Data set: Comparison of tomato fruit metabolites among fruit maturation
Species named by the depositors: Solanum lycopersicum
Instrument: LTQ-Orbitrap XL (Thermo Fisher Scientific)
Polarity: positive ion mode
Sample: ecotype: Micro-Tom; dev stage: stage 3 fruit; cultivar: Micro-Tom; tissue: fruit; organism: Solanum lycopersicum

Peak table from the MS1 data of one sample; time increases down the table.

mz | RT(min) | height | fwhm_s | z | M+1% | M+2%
155.003 | 4.87 | 7.5e4 | 408 | - | - | -
325.113 | 4.87 | 6.4e4 | 21 | - | - | -
204.159 | 4.87 | 4.6e4 | 17 | - | - | -
334.222 | 4.87 | 4.5e4 | 248 | - | - | -
318.155 | 4.90 | 2.2e5 | 25 | 1 | 15 | -
239.139 | 4.90 | 2.0e5 | 21 | 1 | 12 | -
187.181 | 4.99 | 4.8e4 | 21 | - | - | -
452.176 | 5.09 | 3.1e5 | 21 | 1 | 19 | -
262.128 | 5.12 | 2.8e5 | 25 | 1 | 13 | -
191.091 | 5.12 | 5.2e4 | 23 | - | - | -
469.145 | 5.15 | 3.2e5 | 17 | 1 | 20 | -
135.102 | 5.22 | 2.0e5 | 17 | - | - | -
160.133 | 5.22 | 7.4e4 | 17 | - | - | -
614.229 | 5.22 | 6.0e4 | 17 | 1 | 28 | -
235.176 | 5.25 | 6.1e4 | 17 | - | - | -
221.121 | 5.28 | 7.2e4 | 21 | - | - | -
204.087 | 5.34 | 3.3e5 | 8 | - | - | -
202.144 | 5.34 | 4.9e4 | 19 | - | - | -
195.088 | 5.37 | 3.9e5 | 55 | - | - | -
218.102 | 5.37 | 6.7e4 | 15 | - | - | -
352.233 | 5.37 | 4.9e4 | 22 | - | - | -
102.090 | 5.41 | 5.1e4 | 17 | - | - | -
301.092 | 5.44 | 4.8e4 | 28 | - | - | -
360.132 | 5.47 | 2.2e5 | 17 | 1 | 13 | -
410.202 | 5.47 | 6.1e4 | 17 | - | - | -
199.158 | 5.50 | 5.1e4 | 22 | - | - | -
343.106 | 5.50 | 4.9e4 | 16 | - | - | -
332.134 | 5.53 | 2.4e5 | 22 | 1 | 15 | -
158.081 | 5.56 | 1.9e5 | 23 | 1 | 7 | -
236.059 | 5.56 | 6.3e4 | 23 | - | - | -
248.186 | 5.59 | 6.3e4 | 42 | - | - | -
117.091 | 5.59 | 4.7e4 | 19 | - | - | -
186.076 | 5.61 | 1.7e5 | 21 | 1 | 12 | -
295.139 | 5.61 | 1.3e5 | 22 | 1 | 15 | -
312.130 | 5.61 | 1.2e5 | 17 | 1 | 19 | -
306.191 | 5.61 | 5.5e4 | 220 | - | - | -
327.482 | 5.61 | 4.7e4 | 23 | - | - | -
115.075 | 5.64 | 1.0e5 | 30 | - | - | -
176.107 | 5.67 | 6.1e4 | 17 | - | - | -
133.086 | 5.70 | 1.9e5 | 24 | - | - | -
119.107 | 5.70 | 4.5e4 | 41 | - | - | -
235.176 | 5.72 | 5.4e4 | 29 | - | - | -
281.150 | 5.78 | 5.4e4 | 18 | - | - | -
281.159 | 5.78 | 4.8e4 | 35 | - | - | -
384.115 | 5.81 | 6.6e4 | 11 | - | - | -
195.088 | 5.90 | 3.6e5 | 100 | - | - | -
370.171 | 5.90 | 3.5e5 | 21 | 1 | 13 | -
246.170 | 5.90 | 7.1e4 | 61 | - | - | -
436.342 | 5.90 | 6.8e4 | 271 | - | - | -
288.180 | 5.93 | 7.9e4 | 28 | - | - | -
191.091 | 5.93 | 6.3e4 | 18 | - | - | -
247.118 | 5.93 | 4.6e4 | 18 | - | - | -
466.192 | 5.96 | 1.0e5 | 15 | 1 | 21 | -
217.107 | 5.96 | 7.7e4 | 19 | - | - | -
235.118 | 5.96 | 5.5e4 | 19 | - | - | -
165.167 | 5.99 | 9.3e4 | 13 | - | - | -
298.176 | 5.99 | 8.0e4 | 19 | 1 | 18 | -
156.654 | 5.99 | 6.6e4 | 15 | - | - | -
266.186 | 5.99 | 6.4e4 | 20 | - | - | -
199.155 | 6.14 | 4.7e4 | 26 | - | - | -
327.465 | 6.16 | 4.7e4 | 9 | - | - | -
607.265 | 6.18 | 1.6e5 | 447 | - | - | -
366.212 | 6.18 | 5.3e4 | 22 | - | - | -
205.104 | 6.20 | 6.3e4 | 15 | - | - | -
205.090 | 6.20 | 5.6e4 | 17 | - | - | -
305.022 | 6.25 | 4.8e4 | 20 | - | - | -
409.187 | 6.27 | 3.5e5 | 13 | 1 | 25 | -
207.104 | 6.27 | 6.0e4 | 14 | - | - | -
206.094 | 6.27 | 5.9e4 | 19 | - | - | -
146.060 | 6.29 | 1.3e5 | 19 | 1 | 12 | -
513.208 | 6.29 | 5.7e4 | 13 | - | - | -
159.092 | 6.29 | 4.6e4 | 19 | - | - | -
103.112 | 6.31 | 3.7e5 | 7 | - | - | -
205.092 | 6.33 | 5.7e4 | 19 | - | - | -
883.298 | 6.33 | 5.5e4 | 10 | 1 | 32 | -
185.165 | 6.36 | 1.2e5 | 15 | - | - | -
180.102 | 6.36 | 4.9e4 | 25 | - | - | -
235.184 | 6.38 | 5.9e4 | 11 | - | - | -
199.158 | 6.38 | 5.4e4 | 28 | - | - | -
696.235 | 6.40 | 1.1e5 | 13 | 1 | 29 | -
204.159 | 6.43 | 1.9e5 | 16 | 1 | 12 | -
416.213 | 6.43 | 8.0e4 | 29 | 1 | 19 | -
614.229 | 6.48 | 4.5e4 | 11 | - | - | -
103.112 | 6.50 | 4.0e5 | 19 | - | - | -
290.184 | 6.53 | 7.3e4 | 16 | 2 | 46 | -
207.149 | 6.56 | 3.9e5 | 15 | 1 | 12 | -
267.170 | 6.62 | 2.0e5 | 17 | 1 | 16 | -
346.132 | 6.65 | 2.2e5 | 22 | - | - | -
394.164 | 6.65 | 1.2e5 | 20 | 1 | 17 | -
148.643 | 6.65 | 6.0e4 | 14 | - | - | -
148.141 | 6.68 | 2.5e5 | 12 | - | - | -
111.044 | 6.68 | 5.9e4 | 20 | - | - | -
293.149 | 6.70 | 3.9e5 | 19 | 1 | 15 | -
363.092 | 6.70 | 2.9e5 | 17 | 1 | 14 | -
218.102 | 6.70 | 6.9e4 | 20 | - | - | -
291.107 | 6.73 | 8.3e4 | 20 | - | - | -
199.158 | 6.73 | 5.4e4 | 38 | - | - | -
286.122 | 6.73 | 5.2e4 | 17 | - | - | -
103.112 | 6.76 | 4.0e5 | 47 | - | - | -
222.160 | 6.81 | 6.0e4 | 13 | - | - | -
631.198 | 6.84 | 2.2e5 | 29 | - | - | -
252.171 | 6.84 | 1.0e5 | 17 | 1 | 12 | -
444.207 | 6.84 | 7.0e4 | 15 | 1 | 20 | -
263.112 | 6.84 | 5.3e4 | 15 | - | - | -
469.145 | 6.87 | 7.8e4 | 34 | - | - | -
525.145 | 6.87 | 6.2e4 | 17 | - | - | -
517.155 | 6.90 | 1.1e5 | 36 | 1 | 30 | -
632.202 | 6.93 | 6.2e4 | 28 | - | - | -
506.187 | 6.96 | 7.1e4 | 16 | - | - | -
218.139 | 6.96 | 4.7e4 | 38 | - | - | -
248.186 | 6.99 | 2.3e5 | 18 | 1 | 12 | -
384.188 | 6.99 | 7.0e4 | 12 | - | - | -
277.093 | 6.99 | 6.5e4 | 17 | - | - | -
186.149 | 7.02 | 7.7e4 | 14 | - | - | -
380.191 | 7.02 | 5.4e4 | 30 | - | - | -
232.118 | 7.02 | 4.6e4 | 14 | - | - | -
387.165 | 7.08 | 1.7e5 | 27 | 1 | 21 | -
403.571 | 7.08 | 6.0e4 | 14 | 3 | 47 | -
459.095 | 7.11 | 1.1e5 | 22 | 1 | 15 | 15
450.233 | 7.11 | 9.2e4 | 27 | - | - | -
458.087 | 7.11 | 8.0e4 | 26 | - | - | -
290.196 | 7.11 | 7.6e4 | 272 | - | - | -
448.218 | 7.11 | 4.5e4 | 23 | - | - | -
243.123 | 7.14 | 3.4e5 | 29 | 1 | 11 | -
189.091 | 7.14 | 1.0e5 | 24 | - | - | -
809.344 | 7.14 | 6.9e4 | 10 | 1 | 33 | -
427.157 | 7.14 | 6.4e4 | 26 | 1 | 25 | -
429.133 | 7.14 | 5.4e4 | 24 | - | - | -
136.062 | 7.14 | 4.9e4 | 15 | - | - | -
565.276 | 7.19 | 2.1e5 | 11 | 1 | 35 | -
265.155 | 7.21 | 1.6e5 | 18 | 1 | 10 | -
480.207 | 7.24 | 8.4e4 | 15 | - | - | -
209.117 | 7.24 | 5.9e4 | 20 | - | - | -
318.155 | 7.26 | 2.5e5 | 20 | 1 | 16 | -
424.218 | 7.26 | 1.6e5 | 14 | 1 | 20 | -
523.265 | 7.26 | 6.0e4 | 10 | - | - | -
407.191 | 7.26 | 4.6e4 | 27 | - | - | -
461.228 | 7.29 | 4.6e4 | 10 | - | - | -
234.134 | 7.31 | 4.9e4 | 19 | - | - | -
551.384 | 7.33 | 7.0e4 | 18 | 1 | 39 | -
370.171 | 7.33 | 6.7e4 | 16 | - | - | -
193.097 | 7.33 | 5.8e4 | 17 | - | - | -
162.104 | 7.33 | 5.2e4 | 17 | - | - | -
483.234 | 7.35 | 6.3e4 | 13 | - | - | -
199.162 | 7.35 | 5.7e4 | 23 | - | - | -
151.035 | 7.35 | 4.9e4 | 171 | - | - | -
340.160 | 7.44 | 2.9e5 | 19 | 1 | 15 | -
272.186 | 7.44 | 5.5e4 | 17 | - | - | -
199.165 | 7.44 | 4.7e4 | 10 | - | - | -
235.184 | 7.46 | 7.3e4 | 31 | - | - | -
578.292 | 7.46 | 6.0e4 | 13 | 1 | 25 | -
445.211 | 7.46 | 5.6e4 | 16 | - | - | -
236.176 | 7.46 | 5.4e4 | 9 | - | - | -
304.139 | 7.48 | 6.0e4 | 12 | - | - | -
235.176 | 7.48 | 5.9e4 | 12 | - | - | -
102.090 | 7.48 | 4.7e4 | 8 | - | - | -
481.204 | 7.50 | 5.7e4 | 11 | - | - | -
584.218 | 7.55 | 3.4e5 | 13 | 1 | 24 | -
309.144 | 7.55 | 3.3e5 | 16 | 1 | 14 | -
444.207 | 7.55 | 2.9e5 | 17 | - | - | -
466.192 | 7.57 | 7.6e4 | 17 | - | - | -
292.212 | 7.62 | 1.7e5 | 16 | 1 | 20 | -
488.170 | 7.62 | 6.0e4 | 12 | - | - | -
199.163 | 7.62 | 5.7e4 | 36 | - | - | -
428.213 | 7.62 | 5.2e4 | 16 | - | - | -
199.158 | 7.65 | 5.5e4 | 8 | - | - | -
383.191 | 7.65 | 4.9e4 | 14 | - | - | -
130.159 | 7.68 | 1.6e5 | 15 | - | - | -
406.207 | 7.68 | 4.8e4 | 20 | - | - | -
139.039 | 7.70 | 2.5e5 | 18 | - | - | -
360.111 | 7.70 | 6.8e4 | 14 | - | - | -
318.118 | 7.73 | 2.2e5 | 15 | 1 | 13 | -
301.092 | 7.73 | 1.4e5 | 17 | 1 | 17 | -
195.088 | 7.75 | 3.6e5 | 42 | - | - | -
132.004 | 7.78 | 5.6e4 | 476 | - | - | -
348.165 | 7.80 | 2.6e5 | 19 | 1 | 15 | -
262.165 | 7.80 | 9.3e4 | 65 | - | - | -
201.008 | 7.83 | 2.7e5 | 478 | - | - | -
199.180 | 7.83 | 8.8e4 | 29 | - | - | -
181.050 | 7.83 | 8.2e4 | 19 | - | - | -
343.102 | 7.83 | 7.4e4 | 22 | - | - | -
416.248 | 7.86 | 5.9e4 | 9 | - | - | -
251.139 | 7.86 | 5.4e4 | 16 | - | - | -
327.444 | 7.89 | 4.9e4 | 11 | - | - | -
648.225 | 7.91 | 7.9e4 | 15 | 1 | 28 | -
230.175 | 7.94 | 1.2e5 | 18 | 1 | 14 | -
338.145 | 7.94 | 7.1e4 | 16 | - | - | -
419.155 | 7.94 | 5.8e4 | 14 | - | - | -
508.185 | 7.94 | 5.5e4 | 34 | - | - | -
501.160 | 7.96 | 5.0e4 | 14 | - | - | -
234.134 | 7.99 | 8.1e4 | 17 | - | - | -
534.182 | 7.99 | 7.1e4 | 14 | 1 | 30 | -
396.186 | 8.02 | 1.3e5 | 16 | 1 | 18 | -
235.177 | 8.02 | 6.1e4 | 11 | - | - | -
217.155 | 8.05 | 2.6e5 | 14 | 1 | 11 | -
199.166 | 8.05 | 4.9e4 | 28 | - | - | -
390.176 | 8.09 | 3.4e5 | 18 | 1 | 19 | -
344.134 | 8.09 | 2.1e5 | 16 | 1 | 16 | -
406.171 | 8.09 | 1.4e5 | 19 | 1 | 17 | -
211.096 | 8.09 | 1.1e5 | 19 | - | - | -
295.129 | 8.09 | 5.0e4 | 14 | - | - | -
165.055 | 8.12 | 6.5e4 | 18 | - | - | -
392.155 | 8.15 | 8.3e4 | 18 | 1 | 20 | -
318.155 | 8.17 | 8.3e4 | 16 | - | - | -
295.085 | 8.17 | 4.7e4 | 31 | - | - | -
265.107 | 8.17 | 4.6e4 | 14 | - | - | -
323.160 | 8.20 | 4.4e5 | 18 | 1 | 16 | -
301.128 | 8.20 | 6.1e4 | 16 | - | - | -
235.144 | 8.23 | 2.0e5 | 16 | 1 | 19 | -
265.128 | 8.23 | 4.9e4 | 30 | - | - | -
292.212 | 8.26 | 2.6e5 | 28 | 1 | 18 | -
181.050 | 8.26 | 8.6e4 | 19 | - | - | -
427.055 | 8.26 | 7.6e4 | 16 | - | - | -
396.014 | 8.26 | 6.1e4 | 19 | - | - | -
289.212 | 8.26 | 5.2e4 | 14 | - | - | -
331.139 | 8.26 | 4.7e4 | 17 | - | - | -
428.213 | 8.29 | 1.2e5 | 26 | 1 | 19 | -
360.129 | 8.29 | 4.6e4 | 21 | - | - | -
314.280 | 8.32 | 1.2e5 | 12 | 1 | 15 | -
243.123 | 8.32 | 9.9e4 | 29 | 1 | 18 | -
430.255 | 8.32 | 6.3e4 | 10 | - | - | -
235.174 | 8.32 | 4.5e4 | 34 | - | - | -
177.167 | 8.40 | 1.1e5 | 16 | 2 | 30 | -
168.654 | 8.40 | 5.6e4 | 12 | - | - | -
199.167 | 8.40 | 4.9e4 | 8 | - | - | -
384.150 | 8.43 | 1.1e5 | 17 | 1 | 17 | -
353.327 | 8.43 | 5.0e4 | 13 | - | - | -
466.192 | 8.48 | 7.8e4 | 18 | 1 | 18 | -
418.171 | 8.48 | 5.2e4 | 28 | - | - | -
351.312 | 8.51 | 2.8e5 | 15 | 1 | 23 | -
282.155 | 8.51 | 2.7e5 | 13 | 1 | 10 | -
203.223 | 8.51 | 1.2e5 | 13 | - | - | -
180.087 | 8.51 | 1.1e5 | 34 | - | - | -
257.649 | 8.51 | 1.1e5 | 13 | 2 | 27 | -
159.133 | 8.51 | 1.1e5 | 10 | - | - | -
254.186 | 8.51 | 1.0e5 | 13 | - | - | -
167.646 | 8.54 | 3.4e5 | 13 | 2 | 20 | -
386.202 | 8.54 | 2.2e5 | 15 | 1 | 15 | -
204.159 | 8.54 | 7.7e4 | 13 | - | - | -
366.212 | 8.56 | 2.2e5 | 13 | 1 | 19 | -
325.092 | 8.56 | 1.8e5 | 22 | 1 | 15 | -
503.146 | 8.56 | 1.2e5 | 17 | 1 | 18 | -
370.171 | 8.59 | 1.0e5 | 14 | 1 | 20 | -
163.039 | 8.59 | 5.5e4 | 19 | - | - | -
199.169 | 8.59 | 5.5e4 | 29 | - | - | -
343.102 | 8.62 | 1.8e5 | 19 | - | - | -
466.155 | 8.65 | 1.3e5 | 14 | 1 | 21 | -
285.097 | 8.65 | 7.4e4 | 14 | - | - | -
227.091 | 8.65 | 4.8e4 | 18 | - | - | -
424.218 | 8.68 | 2.4e5 | 17 | 1 | 20 | -
199.096 | 8.68 | 7.1e4 | 17 | - | - | -
235.176 | 8.68 | 4.5e4 | 16 | - | - | -
406.171 | 8.71 | 3.4e5 | 18 | 1 | 19 | -
325.113 | 8.71 | 1.6e5 | 21 | - | - | -
392.191 | 8.71 | 5.5e4 | 24 | - | - | -
244.118 | 8.71 | 5.5e4 | 28 | - | - | -
153.127 | 8.71 | 5.1e4 | 21 | - | - | -
450.233 | 8.74 | 8.5e4 | 18 | 1 | 27 | -
458.087 | 8.74 | 5.0e4 | 16 | - | - | -
854.365 | 8.77 | 1.1e5 | 11 | 1 | 49 | -
189.091 | 8.77 | 6.2e4 | 16 | - | - | -
433.170 | 8.77 | 5.2e4 | 16 | - | - | -
271.118 | 8.80 | 1.7e5 | 16 | 1 | 14 | -
882.360 | 8.80 | 5.2e4 | 11 | - | - | -
459.095 | 8.80 | 5.1e4 | 20 | - | - | -
427.157 | 8.80 | 5.0e4 | 20 | - | - | -
532.250 | 8.86 | 1.4e5 | 14 | 1 | 25 | -
342.176 | 8.89 | 4.0e5 | 13 | 1 | 12 | -
325.149 | 8.89 | 2.1e5 | 13 | 1 | 11 | -
163.097 | 8.89 | 1.2e5 | 13 | - | - | -
389.181 | 8.89 | 6.2e4 | 29 | - | - | -
326.181 | 8.92 | 2.3e5 | 13 | 1 | 13 | -
475.192 | 8.92 | 1.2e5 | 15 | 1 | 23 | -
314.280 | 8.92 | 6.9e4 | 16 | - | - | -
327.454 | 8.92 | 4.7e4 | 13 | - | - | -
147.102 | 8.95 | 1.1e5 | 13 | - | - | -
309.154 | 8.95 | 5.1e4 | 15 | - | - | -
199.165 | 8.95 | 5.1e4 | 14 | - | - | -
460.265 | 8.98 | 1.5e5 | 11 | 1 | 25 | 11
906.433 | 8.98 | 7.6e4 | 11 | 1 | 70 | -
175.097 | 8.98 | 6.9e4 | 13 | - | - | -
498.118 | 8.98 | 6.7e4 | 13 | - | - | -
490.265 | 8.98 | 6.0e4 | 14 | - | - | -
179.070 | 8.98 | 5.4e4 | 32 | - | - | -
364.233 | 8.98 | 5.4e4 | 108 | - | - | -
499.202 | 9.01 | 2.0e5 | 18 | 1 | 18 | -
516.229 | 9.01 | 1.0e5 | 16 | - | - | -
337.149 | 9.01 | 8.2e4 | 14 | - | - | -
247.133 | 9.01 | 7.8e4 | 13 | - | - | -
499.126 | 9.01 | 7.6e4 | 13 | - | - | -
281.159 | 9.01 | 5.5e4 | 13 | - | - | -
467.189 | 9.01 | 4.5e4 | 14 | - | - | -
274.201 | 9.04 | 2.1e5 | 17 | 1 | 17 | -
163.075 | 9.04 | 1.5e5 | 15 | 1 | 10 | -
407.191 | 9.04 | 8.0e4 | 45 | 1 | 26 | -
360.165 | 9.07 | 1.4e5 | 14 | 1 | 22 | -
245.138 | 9.10 | 1.0e5 | 59 | - | - | -
446.111 | 9.10 | 6.7e4 | 16 | - | - | -
642.224 | 9.10 | 4.8e4 | 12 | - | - | -
425.221 | 9.13 | 5.6e4 | 15 | - | - | -
370.171 | 9.17 | 3.2e5 | 16 | 1 | 13 | 23
353.144 | 9.17 | 7.7e4 | 15 | - | - | -
147.044 | 9.19 | 1.5e5 | 10 | 1 | 14 | -
344.124 | 9.19 | 6.7e4 | 12 | - | - | -
199.167 | 9.19 | 5.2e4 | 11 | - | - | -
293.142 | 9.19 | 4.6e4 | 12 | - | - | -
427.032 | 9.19 | 4.5e4 | 15 | - | - | -
309.097 | 9.21 | 8.8e4 | 15 | - | - | -
381.026 | 9.21 | 5.8e4 | 17 | - | - | -
397.071 | 9.21 | 5.0e4 | 17 | - | - | -
180.102 | 9.24 | 1.4e5 | 17 | 1 | 13 | -
165.055 | 9.26 | 2.9e5 | 17 | 1 | 10 | -
298.212 | 9.26 | 2.5e5 | 12 | 1 | 14 | -
147.044 | 9.26 | 1.8e5 | 7 | 1 | 11 | -
380.019 | 9.26 | 8.2e4 | 13 | - | - | -
619.250 | 9.26 | 7.4e4 | 12 | 1 | 31 | -
349.089 | 9.26 | 6.8e4 | 17 | - | - | -
371.072 | 9.26 | 5.0e4 | 15 | - | - | -
344.127 | 9.28 | 8.2e4 | 12 | - | - | -
806.272 | 9.30 | 7.5e4 | 10 | 1 | 32 | -
183.031 | 9.30 | 4.9e4 | 17 | - | - | -
362.181 | 9.35 | 4.0e5 | 13 | 1 | 15 | -
493.155 | 9.35 | 1.4e5 | 14 | 1 | 20 | -
186.956 | 9.35 | 4.7e4 | 185 | - | - | -
183.102 | 9.37 | 1.5e5 | 26 | 1 | 12 | -
345.154 | 9.37 | 7.2e4 | 11 | - | - | -
406.171 | 9.37 | 5.4e4 | 21 | - | - | -
325.113 | 9.40 | 2.8e5 | 13 | 1 | 11 | -
531.171 | 9.40 | 1.2e5 | 9 | 1 | 32 | -
199.172 | 9.40 | 5.0e4 | 28 | - | - | -
448.194 | 9.46 | 2.4e5 | 12 | 1 | 24 | -
354.177 | 9.46 | 5.9e4 | 11 | - | - | -
382.207 | 9.46 | 5.1e4 | 14 | - | - | -
438.233 | 9.52 | 2.1e5 | 15 | 1 | 22 | -
276.180 | 9.52 | 1.6e5 | 15 | 1 | 9 | -
420.186 | 9.52 | 1.2e5 | 19 | 1 | 23 | -
442.101 | 9.52 | 1.1e5 | 21 | - | - | -
255.159 | 9.52 | 8.1e4 | 62 | - | - | -
241.107 | 9.52 | 5.4e4 | 16 | - | - | -
155.070 | 9.52 | 4.7e4 | 21 | - | - | -
362.145 | 9.55 | 1.4e5 | 15 | 1 | 20 | -
173.081 | 9.55 | 1.3e5 | 17 | - | - | -
147.031 | 9.55 | 7.7e4 | 303 | - | - | -
355.102 | 9.55 | 7.2e4 | 17 | 1 | 23 | -
792.292 | 9.55 | 6.9e4 | 15 | 1 | 31 | -
664.292 | 9.55 | 5.3e4 | 13 | 1 | 38 | -
288.180 | 9.55 | 5.2e4 | 166 | - | - | -
325.092 | 9.59 | 3.3e5 | 18 | 1 | 15 | -
534.182 | 9.59 | 8.5e4 | 15 | 1 | 34 | -
153.127 | 9.62 | 1.6e5 | 23 | - | - | -
163.039 | 9.62 | 1.3e5 | 18 | - | - | -
351.201 | 9.62 | 9.4e4 | 15 | - | - | -
171.138 | 9.62 | 8.5e4 | 22 | - | - | -
343.102 | 9.65 | 2.9e5 | 16 | 1 | 16 | -
413.141 | 9.65 | 2.4e5 | 13 | 1 | 17 | -
281.099 | 9.65 | 4.7e4 | 15 | - | - | -
195.088 | 9.68 | 3.7e5 | 173 | - | - | -
818.914 | 9.68 | 8.6e4 | 544 | - | - | -
343.343 | 9.68 | 8.5e4 | 14 | - | - | -
685.197 | 9.68 | 5.2e4 | 11 | - | - | -
181.050 | 9.71 | 2.3e5 | 14 | 1 | 9 | -
172.175 | 9.71 | 2.0e5 | 14 | 2 | 26 | -
163.662 | 9.71 | 1.3e5 | 10 | 2 | 24 | -
360.129 | 9.71 | 1.1e5 | 14 | - | - | -
199.174 | 9.71 | 4.9e4 | 32 | - | - | -
568.260 | 9.74 | 2.6e5 | 14 | 1 | 26 | -
302.123 | 9.74 | 2.6e5 | 14 | 1 | 15 | -
475.192 | 9.74 | 2.0e5 | 16 | 1 | 21 | -
285.097 | 9.74 | 1.9e5 | 14 | 1 | 18 | -
274.165 | 9.74 | 7.2e4 | 61 | - | - | -
180.087 | 9.74 | 6.9e4 | 29 | - | - | -
257.186 | 9.74 | 6.6e4 | 27 | - | - | -
436.218 | 9.74 | 5.9e4 | 35 | - | - | -
230.139 | 9.76 | 1.5e5 | 36 | - | - | -
390.176 | 9.76 | 7.5e4 | 17 | - | - | -
379.136 | 9.76 | 7.0e4 | 9 | - | - | -
265.160 | 9.76 | 4.8e4 | 17 | - | - | -
177.055 | 9.79 | 1.6e5 | 19 | 1 | 8 | -
235.176 | 9.79 | 7.4e4 | 31 | - | - | -
377.108 | 9.79 | 5.8e4 | 25 | - | - | -
436.181 | 9.79 | 5.4e4 | 15 | - | - | -
522.182 | 9.79 | 4.9e4 | 14 | - | - | -
392.191 | 9.82 | 2.2e5 | 36 | 1 | 20 | -
251.149 | 9.82 | 1.3e5 | 10 | - | - | -
822.303 | 9.82 | 1.2e5 | 14 | 1 | 37 | -
199.180 | 9.82 | 1.0e5 | 80 | - | - | -
163.060 | 9.82 | 7.5e4 | 21 | - | - | -
327.449 | 9.82 | 5.6e4 | 5 | - | - | -
532.250 | 9.85 | 3.6e5 | 14 | 1 | 24 | 3
433.170 | 9.85 | 7.0e4 | 14 | - | - | -
382.134 | 9.85 | 5.5e4 | 15 | - | - | -
450.197 | 9.85 | 5.4e4 | 19 | - | - | -
323.160 | 9.85 | 5.1e4 | 14 | - | - | -
273.170 | 9.85 | 4.6e4 | 59 | - | - | -
398.202 | 9.91 | 3.3e5 | 22 | 1 | 16 | -
380.191 | 9.91 | 4.6e4 | 16 | - | - | -
374.145 | 9.93 | 3.3e5 | 14 | 1 | 16 | -
195.065 | 9.93 | 1.9e5 | 13 | 1 | 10 | -
197.081 | 9.93 | 1.1e5 | 22 | - | - | -
359.134 | 9.93 | 6.7e4 | 16 | - | - | -
